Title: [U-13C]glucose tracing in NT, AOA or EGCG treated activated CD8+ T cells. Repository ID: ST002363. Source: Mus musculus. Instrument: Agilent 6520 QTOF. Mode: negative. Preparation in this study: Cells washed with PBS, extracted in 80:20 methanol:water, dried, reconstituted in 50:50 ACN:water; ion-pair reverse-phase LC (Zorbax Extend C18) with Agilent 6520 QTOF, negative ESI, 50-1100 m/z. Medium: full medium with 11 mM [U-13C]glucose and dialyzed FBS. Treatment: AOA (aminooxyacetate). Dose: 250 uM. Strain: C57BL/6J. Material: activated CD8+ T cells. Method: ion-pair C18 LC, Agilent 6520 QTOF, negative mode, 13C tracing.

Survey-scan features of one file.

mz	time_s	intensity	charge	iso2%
337.011	15	1.5e3	-	-
273.009	16	2.0e3	-	-
390.999	16	1.8e3	-	-
371.008	16	1.3e3	-	-
218.990	16	3.1e3	-	-
294.994	16	2.0e3	-	-
191.007	16	1.2e3	-	-
130.992	16	3.9e3	-	-
135.970	16	2.4e3	-	-
301.001	16	1.8e3	-	-
150.998	16	1.4e3	-	-
383.004	16	1.3e3	-	-
100.999	16	1.3e3	-	-
266.999	16	1.3e3	-	-
345.001	17	1.5e3	-	-
168.993	17	1.4e3	-	-
417.004	17	1.3e3	-	-
250.998	17	1.6e3	-	-
252.998	17	1.5e3	-	-
453.007	17	1.2e3	-	-
241.006	17	2.6e3	-	-
256.996	17	1.8e3	-	-
410.996	17	1.3e3	-	-
273.013	18	1.7e3	-	-
344.996	18	1.4e3	-	-
381.001	18	1.3e3	-	-
335.004	18	1.3e3	-	-
234.993	18	1.3e3	-	-
331.000	18	1.8e3	-	-
269.000	18	1.7e3	-	-
238.995	18	1.3e3	-	-
292.993	18	1.3e3	-	-
294.999	19	1.6e3	-	-
285.002	19	1.6e3	-	-
395.002	19	1.5e3	-	-
401.008	19	1.5e3	-	-
435.007	19	1.3e3	-	-
192.997	19	1.3e3	-	-
384.999	19	1.3e3	-	-
268.995	19	2.3e3	-	-
